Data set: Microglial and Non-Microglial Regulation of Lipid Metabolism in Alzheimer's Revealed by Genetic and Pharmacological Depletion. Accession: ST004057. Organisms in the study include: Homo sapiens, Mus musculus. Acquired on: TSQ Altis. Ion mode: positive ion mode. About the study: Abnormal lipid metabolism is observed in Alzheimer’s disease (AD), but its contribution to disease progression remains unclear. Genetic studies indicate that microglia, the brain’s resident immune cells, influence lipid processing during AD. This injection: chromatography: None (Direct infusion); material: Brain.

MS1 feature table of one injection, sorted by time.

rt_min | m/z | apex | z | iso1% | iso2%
0.80 | 730.2 | 3.6e5 | - | - | -
0.80 | 826.9 | 3.5e5 | - | - | -
0.80 | 998.4 | 3.4e5 | - | - | -
0.80 | 642.9 | 3.3e5 | - | - | -
0.80 | 942.9 | 2.8e5 | - | - | -
0.81 | 535.2 | 4.0e5 | - | - | -
0.81 | 944.7 | 3.1e5 | - | - | -
0.81 | 935.1 | 2.9e5 | - | - | -
0.81 | 861.8 | 2.9e5 | - | - | -
0.81 | 993.1 | 2.8e5 | - | - | -
0.81 | 623.7 | 2.8e5 | - | - | -
0.81 | 684.0 | 2.2e5 | - | - | -
0.82 | 609.6 | 4.2e5 | - | - | -
0.82 | 636.9 | 3.7e5 | - | - | -
0.82 | 975.4 | 3.2e5 | - | - | -
0.82 | 638.7 | 3.2e5 | - | - | -
0.82 | 981.8 | 2.9e5 | - | - | -
0.82 | 628.1 | 2.8e5 | - | - | -
0.83 | 595.5 | 4.1e5 | - | - | -
0.83 | 744.7 | 4.0e5 | - | - | -
0.83 | 911.3 | 4.0e5 | - | - | -
0.83 | 923.0 | 3.8e5 | 1 | 79 | -
0.83 | 906.4 | 3.8e5 | - | - | -
0.83 | 961.4 | 3.7e5 | - | - | -
0.83 | 582.4 | 3.5e5 | - | - | -
0.83 | 909.1 | 3.3e5 | - | - | -
0.83 | 579.9 | 2.6e5 | - | - | -
0.83 | 889.0 | 2.5e5 | - | - | -
0.84 | 927.8 | 4.0e5 | - | - | -
0.84 | 544.4 | 4.0e5 | - | - | -
0.84 | 939.8 | 3.3e5 | - | - | -
0.84 | 917.8 | 2.9e5 | - | - | -
0.84 | 966.0 | 2.9e5 | - | - | -
0.84 | 603.9 | 2.7e5 | - | - | -
0.84 | 528.5 | 2.7e5 | - | - | -
0.84 | 724.7 | 3.9e5 | - | - | -
0.84 | 855.8 | 3.3e5 | - | - | -
0.84 | 913.6 | 3.2e5 | - | - | -
0.84 | 887.9 | 2.8e5 | - | - | -
0.84 | 997.6 | 2.6e5 | - | - | -
0.84 | 962.9 | 2.0e5 | - | - | -
0.85 | 921.1 | 3.3e5 | - | - | -
0.86 | 755.8 | 4.0e5 | - | - | -
0.86 | 992.8 | 3.7e5 | 1 | 88 | -
0.86 | 973.6 | 3.6e5 | - | - | -
0.86 | 863.0 | 3.4e5 | - | - | -
0.86 | 941.1 | 2.6e5 | - | - | -
0.87 | 829.1 | 3.5e5 | - | - | -
0.87 | 991.5 | 3.1e5 | - | - | -
0.87 | 896.1 | 2.9e5 | - | - | -
0.88 | 584.2 | 4.2e5 | - | - | -
0.88 | 621.0 | 3.9e5 | - | - | -
0.88 | 854.2 | 3.7e5 | - | - | -
0.88 | 867.9 | 3.4e5 | - | - | -
0.88 | 861.1 | 3.3e5 | - | - | -
0.88 | 543.9 | 3.3e5 | - | - | -
0.88 | 636.1 | 3.2e5 | - | - | -
0.88 | 917.1 | 3.1e5 | - | - | -
0.88 | 748.0 | 2.3e5 | - | - | -
0.89 | 989.3 | 2.6e5 | - | - | -
0.90 | 958.3 | 4.2e5 | - | - | -
0.90 | 615.1 | 3.6e5 | - | - | -
0.90 | 535.4 | 3.2e5 | - | - | -
0.90 | 931.0 | 3.8e5 | - | - | -
0.90 | 983.4 | 3.3e5 | - | - | -
0.90 | 948.6 | 3.3e5 | - | - | -
0.90 | 624.8 | 3.3e5 | - | - | -
0.90 | 660.2 | 3.1e5 | - | - | -
0.90 | 966.7 | 2.9e5 | - | - | -
0.90 | 619.7 | 2.7e5 | - | - | -
0.91 | 914.0 | 3.1e5 | - | - | -
0.91 | 637.7 | 3.1e5 | - | - | -
0.91 | 906.4 | 3.0e5 | - | - | -
0.91 | 975.8 | 2.9e5 | - | - | -
0.91 | 918.7 | 2.9e5 | - | - | -
0.91 | 986.1 | 2.8e5 | - | - | -
0.92 | 654.0 | 3.7e5 | - | - | -
0.92 | 626.8 | 3.6e5 | - | - | -
0.92 | 557.2 | 3.6e5 | - | - | -
0.92 | 974.1 | 2.7e5 | - | - | -
0.92 | 683.2 | 2.4e5 | - | - | -
0.93 | 968.0 | 3.1e5 | - | - | -
0.93 | 533.4 | 3.0e5 | - | - | -
0.93 | 559.9 | 2.7e5 | - | - | -
0.93 | 999.0 | 2.7e5 | - | - | -
0.93 | 612.7 | 2.5e5 | - | - | -
0.93 | 543.9 | 2.3e5 | - | - | -
0.94 | 714.7 | 3.7e5 | - | - | -
0.94 | 906.0 | 3.2e5 | - | - | -
0.95 | 984.5 | 4.3e5 | - | - | -
0.95 | 980.2 | 4.2e5 | - | - | -
0.95 | 989.7 | 2.9e5 | - | - | -
0.95 | 901.8 | 2.7e5 | - | - | -
0.95 | 531.5 | 3.8e5 | - | - | -
0.95 | 566.4 | 3.1e5 | - | - | -
0.95 | 527.9 | 2.2e5 | - | - | -
0.96 | 518.0 | 4.0e5 | - | - | -
0.96 | 891.6 | 3.9e5 | - | - | -
0.96 | 655.7 | 3.8e5 | - | - | -
0.96 | 953.7 | 3.6e5 | - | - | -
